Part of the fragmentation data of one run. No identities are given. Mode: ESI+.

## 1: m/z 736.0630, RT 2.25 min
big peaks (33-100%):
644.0101
mid-size peaks (8-33%):
645.0165 622.0265
small peaks (0-8%):
115.0364 131.0007

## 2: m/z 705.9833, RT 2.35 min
big peaks (33-100%):
644.0081
mid-size peaks (8-33%):
622.0284 705.9784 645.0137 135.0021
small peaks (0-8%):
602.0234 603.0129

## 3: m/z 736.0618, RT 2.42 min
big peaks (33-100%):
644.0105
mid-size peaks (8-33%):
622.0274 377.0170 645.0080 131.0025
small peaks (0-8%):
645.0470 115.0351 135.0006

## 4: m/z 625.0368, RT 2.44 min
big peaks (33-100%):
622.0291
mid-size peaks (8-33%):
623.0322 540.0059
small peaks (0-8%):
477.9883 558.0175

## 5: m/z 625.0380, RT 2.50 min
big peaks (33-100%):
622.0288
mid-size peaks (8-33%):
623.0320 540.0051
small peaks (0-8%):
477.9882 558.0162

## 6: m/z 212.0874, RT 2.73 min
big peaks (33-100%):
168.0799 167.0710 154.0640
mid-size peaks (8-33%):
169.0854
small peaks (0-8%):
155.0683 144.0805 84.9652 130.0653 141.0692 128.0541

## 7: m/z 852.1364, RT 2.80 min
big peaks (33-100%):
231.1105 622.0284
mid-size peaks (8-33%):
158.0956 214.0838 232.1158 188.0693
small peaks (0-8%):
623.0379 159.0975 215.0863

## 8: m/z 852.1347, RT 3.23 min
big peaks (33-100%):
231.1107 622.0286
mid-size peaks (8-33%):
158.0958 214.0836 232.1134 188.0689
small peaks (0-8%):
623.0345 130.0650 159.0978 215.0881

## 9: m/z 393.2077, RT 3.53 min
big peaks (33-100%):
393.2084
mid-size peaks (8-33%):
129.1369 194.0762
small peaks (0-8%):
162.0520 191.0698 152.0762 166.0836 206.0733

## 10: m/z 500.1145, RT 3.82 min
big peaks (33-100%):
192.0459 160.0206
mid-size peaks (8-33%):
193.0496
small peaks (0-8%):
161.0255 159.0663 194.0423 162.0169

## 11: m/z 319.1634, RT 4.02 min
big peaks (33-100%):
319.1618 205.0953 190.0717
mid-size peaks (8-33%):
204.0850 203.0830 304.1406 206.0991 248.0773
small peaks (0-8%):
219.1120 189.0687 305.1433 261.0977 231.1064 226.1017

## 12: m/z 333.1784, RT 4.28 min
big peaks (33-100%):
333.1792 219.1106 191.0797 190.0708
mid-size peaks (8-33%):
218.1008 220.1141 305.1446 304.1429 247.0831 229.0723 189.0635
small peaks (0-8%):
130.9994 331.1635 259.1391 84.9603 196.1021

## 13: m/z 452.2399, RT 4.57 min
big peaks (33-100%):
184.0726 140.0678
mid-size peaks (8-33%):
125.0000 104.1094 349.0227 452.2407 86.1002
small peaks (0-8%):
385.0500 434.2173 383.0092 359.2440

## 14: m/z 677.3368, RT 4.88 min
big peaks (33-100%):
677.3375 515.2835 497.2711
mid-size peaks (8-33%):
516.2858 498.2773
small peaks (0-8%):
135.0035 455.2599 499.2755 517.2861 203.0537 623.0314 515.2233 480.2672

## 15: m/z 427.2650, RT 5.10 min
big peaks (33-100%):
427.2649
mid-size peaks (8-33%):
152.0566
small peaks (0-8%):
140.0665 153.0589 137.0598 331.0678 295.0055

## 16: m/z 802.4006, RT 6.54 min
big peaks (33-100%):
556.3033 337.2710
mid-size peaks (8-33%):
538.2951 152.0699 557.3045 338.2777 586.3105 220.0346 140.0702 539.2953 604.3232 802.3968 188.0911 766.3802
small peaks (0-8%):
134.0574 568.3043 294.0713 122.0600 587.3196 106.0662 170.0818 478.2913 767.3828 324.0858 479.2960 605.3251 558.3112

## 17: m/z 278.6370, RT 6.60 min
big peaks (33-100%):
184.0717 104.1091 162.9448 124.9999 136.9310 112.9918
mid-size peaks (8-33%):
180.9554 198.9663 86.0997 154.9413 118.9215 192.9568 210.9659 131.0023 139.0326 216.9765 166.0604 172.9495 149.0128
small peaks (0-8%):
185.0733 91.0564 81.0742 105.0734 236.9802 181.0233 95.0877 254.9949 131.0853

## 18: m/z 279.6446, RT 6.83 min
big peaks (33-100%):
184.0721 124.9998 240.0976
mid-size peaks (8-33%):
104.1101 180.9562 112.9925 86.0998 154.9415 162.9468 166.0613 198.9682 136.9322 181.0243 118.9212 172.9514 216.9765 81.0741 131.0030 98.9849 128.9857 110.9785
small peaks (0-8%):
95.0891 228.9756 221.0811 139.0307 135.9241 161.0656 175.0625

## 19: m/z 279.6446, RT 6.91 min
big peaks (33-100%):
184.0721 104.1086 112.9920 162.9455 136.9310
mid-size peaks (8-33%):
180.9558 125.0006 86.0997 198.9667 131.0020 154.9409 137.0596 192.9559 118.9213 210.9661 172.9513 166.0614
small peaks (0-8%):
216.9783 228.9776 149.0127 98.9867 185.0753 139.0307 240.0969 163.0137 81.0742 236.9802 95.0886

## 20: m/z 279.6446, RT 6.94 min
big peaks (33-100%):
184.0721 104.1087
mid-size peaks (8-33%):
125.0011 162.9459 112.9924 180.9555 136.9316 131.0005 154.9408 198.9660 86.1004 210.9654 137.0589 192.9555 172.9500 118.9205 166.0608
small peaks (0-8%):
216.9775 163.0147 95.0878 240.0296 93.0725 226.0137 81.0717 149.0122 139.0303 167.0393 107.0884

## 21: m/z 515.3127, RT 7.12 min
big peaks (33-100%):
459.2469 104.1088
mid-size peaks (8-33%):
146.9809 313.2727 460.2500
small peaks (0-8%):
184.0716 86.0997 314.2745

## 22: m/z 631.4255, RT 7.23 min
big peaks (33-100%):
335.1867 353.1987 317.1763
mid-size peaks (8-33%):
336.1915 354.2017 318.1790
small peaks (0-8%):
341.2049

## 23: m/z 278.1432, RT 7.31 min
big peaks (33-100%):
131.0016 149.0111
mid-size peaks (8-33%):
98.9786 112.9918 156.0354 81.0734 143.0029 97.0299 147.0306 217.0376
small peaks (0-8%):
177.0031 191.0197 140.9855 203.0205 95.0883 152.9863 158.9964 116.9872 100.9933 201.0038 227.0205 121.1007 93.0745 79.0590 132.0047 167.0238 135.1160 105.0729

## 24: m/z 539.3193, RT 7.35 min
big peaks (33-100%):
537.3412 539.3198
small peaks (0-8%):
104.1083

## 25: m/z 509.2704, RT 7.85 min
big peaks (33-100%):
509.2697
mid-size peaks (8-33%):
337.2697 507.3248
small peaks (0-8%):
338.2741 173.0043 317.1795 335.1992 137.0562 109.1010

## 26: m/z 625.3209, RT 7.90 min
big peaks (33-100%):
622.0289
mid-size peaks (8-33%):
623.0319 540.0042
small peaks (0-8%):
477.9877 558.0173 393.9687 475.9933

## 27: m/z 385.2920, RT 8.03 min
big peaks (33-100%):
385.2893
mid-size peaks (8-33%):
324.3230
small peaks (0-8%):
137.0608 297.2797

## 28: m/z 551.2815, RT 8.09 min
big peaks (33-100%):
551.2808 337.2708
mid-size peaks (8-33%):
509.2670 215.0131 338.2759 463.2761
small peaks (0-8%):
245.2279 289.0506 359.2492

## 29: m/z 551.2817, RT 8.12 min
big peaks (33-100%):
551.2837
mid-size peaks (8-33%):
337.2692 215.0147
small peaks (0-8%):
289.0524 184.0696 338.2749 95.0888 509.2670 135.1188 359.2552

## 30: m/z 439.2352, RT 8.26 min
big peaks (33-100%):
337.2041 319.1920
mid-size peaks (8-33%):
338.2056 320.1936 355.2139
small peaks (0-8%):
339.2097

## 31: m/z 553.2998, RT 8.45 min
big peaks (33-100%):
550.6312 551.6354
small peaks (0-8%):
215.0132 339.2860 553.3053 298.3453 307.1479 140.0679

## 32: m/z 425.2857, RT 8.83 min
big peaks (33-100%):
425.2856
small peaks (0-8%):
203.0499 209.0800 365.1024

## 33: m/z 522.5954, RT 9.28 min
big peaks (33-100%):
522.5978 184.0713
small peaks (0-8%):
365.0998 519.3974

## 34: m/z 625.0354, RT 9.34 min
big peaks (33-100%):
622.0287
mid-size peaks (8-33%):
623.0317 540.0051
small peaks (0-8%):
477.9887 558.0163

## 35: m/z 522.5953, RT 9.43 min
big peaks (33-100%):
522.5962
mid-size peaks (8-33%):
184.0720 184.8873 507.4229

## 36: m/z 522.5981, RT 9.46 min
big peaks (33-100%):
522.5955
mid-size peaks (8-33%):
184.0695 184.8869
small peaks (0-8%):
104.1089 479.2623 109.1019 123.1190

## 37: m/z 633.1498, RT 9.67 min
big peaks (33-100%):
633.1486
small peaks (0-8%):
357.0673 300.0616 225.0571 299.0575 355.0684 356.0663 631.4260 284.8141 282.0457 301.0564 360.0260 358.0737 223.0629 631.4846

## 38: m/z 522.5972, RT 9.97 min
big peaks (33-100%):
522.5955
mid-size peaks (8-33%):
184.0734
small peaks (0-8%):
209.0739 252.8736 298.3466 184.8878 223.0952 123.0411 221.0814 520.2495

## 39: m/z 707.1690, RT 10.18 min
big peaks (33-100%):
707.1686
small peaks (0-8%):
357.0654 355.0672 365.0980 356.0715 223.0592 360.0243 343.0190 207.0331 287.0045 361.0193 705.4642 359.0194 179.0963 358.0655 284.8104 373.0927 372.1043 209.0790 183.0613 197.0794 224.0617 267.1187 366.1033 587.5380

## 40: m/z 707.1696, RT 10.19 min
big peaks (33-100%):
707.1670
small peaks (0-8%):
107.9687 365.0955 184.8861 357.0672 242.8464 184.0689 123.0816

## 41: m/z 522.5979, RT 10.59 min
big peaks (33-100%):
522.5955
mid-size peaks (8-33%):
185.0434
small peaks (0-8%):
209.0763 184.0720 293.1427 357.1448

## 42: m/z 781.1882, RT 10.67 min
big peaks (33-100%):
781.1865
mid-size peaks (8-33%):
356.0692
small peaks (0-8%):
355.0688 357.0660 301.0621 299.0582 359.0226 286.0103 429.0849 371.0986 184.0749 73.0519 224.0653 287.0123 223.0619 225.0389 285.0085 365.1071 282.0470 358.0753 431.0865 361.0241 237.1080 227.0356 300.0606 343.0036 373.0994 430.0897

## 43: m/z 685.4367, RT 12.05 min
big peaks (33-100%):
685.4361

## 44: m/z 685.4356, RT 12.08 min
big peaks (33-100%):
685.4359

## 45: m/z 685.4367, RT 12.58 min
big peaks (33-100%):
685.4385
small peaks (0-8%):
683.4294 683.6299 123.0425 132.9894 385.1773 197.0738 209.0784 309.1651 341.1511 158.9614 107.9698 237.1055

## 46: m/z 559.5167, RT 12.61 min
big peaks (33-100%):
559.5160
small peaks (0-8%):
123.0425 557.4941 135.0027 181.0829 557.3539 132.9886 235.1291 209.0768 351.1732 195.0987 557.4039 271.1176 557.2796 237.1057 313.1562 197.0755 205.0419 203.0631 295.1465 557.4509 255.1142 421.2314 183.0603 269.1273 198.9911

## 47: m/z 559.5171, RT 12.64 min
big peaks (33-100%):
559.5162
mid-size peaks (8-33%):
123.0415
small peaks (0-8%):
557.3016 269.1323 179.0656 557.4260 183.0596 107.9675 237.1073 253.1411 125.0193 267.1280 193.0803 90.9779 158.9606 311.1427 195.1007 209.0746 324.1517 557.4861 197.0756 225.0717 295.1461 293.1319 156.9837 347.1807

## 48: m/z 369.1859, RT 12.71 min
big peaks (33-100%):
123.0444 237.1045 162.9943 295.1515 179.0653 367.2072 369.1822 181.0782 195.0936 107.9693 221.1123 193.0828 310.1592 223.0978 191.0341 197.0741

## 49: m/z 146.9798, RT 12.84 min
big peaks (33-100%):
62.9354 64.9333 123.9659 121.9666 131.9616
mid-size peaks (8-33%):
103.9580 105.9555 133.9605
small peaks (0-8%):
106.0657 132.9643

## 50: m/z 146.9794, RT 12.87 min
big peaks (33-100%):
64.9332 62.9353 121.9667 123.9650 131.9622
mid-size peaks (8-33%):
133.9598 103.9580 105.9548 104.9604

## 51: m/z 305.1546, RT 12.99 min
big peaks (33-100%):
305.1530
mid-size peaks (8-33%):
303.1389 167.9925
small peaks (0-8%):
212.2353

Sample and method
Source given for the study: food metagenome
Mass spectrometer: maXis
Preparation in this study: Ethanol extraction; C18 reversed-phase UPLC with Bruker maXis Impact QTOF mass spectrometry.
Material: food
Extract: ethanol
Method: C18 RP-UPLC, Bruker maXis Impact QTOF
Study: ONR - Human Diet - QTOF
MassIVE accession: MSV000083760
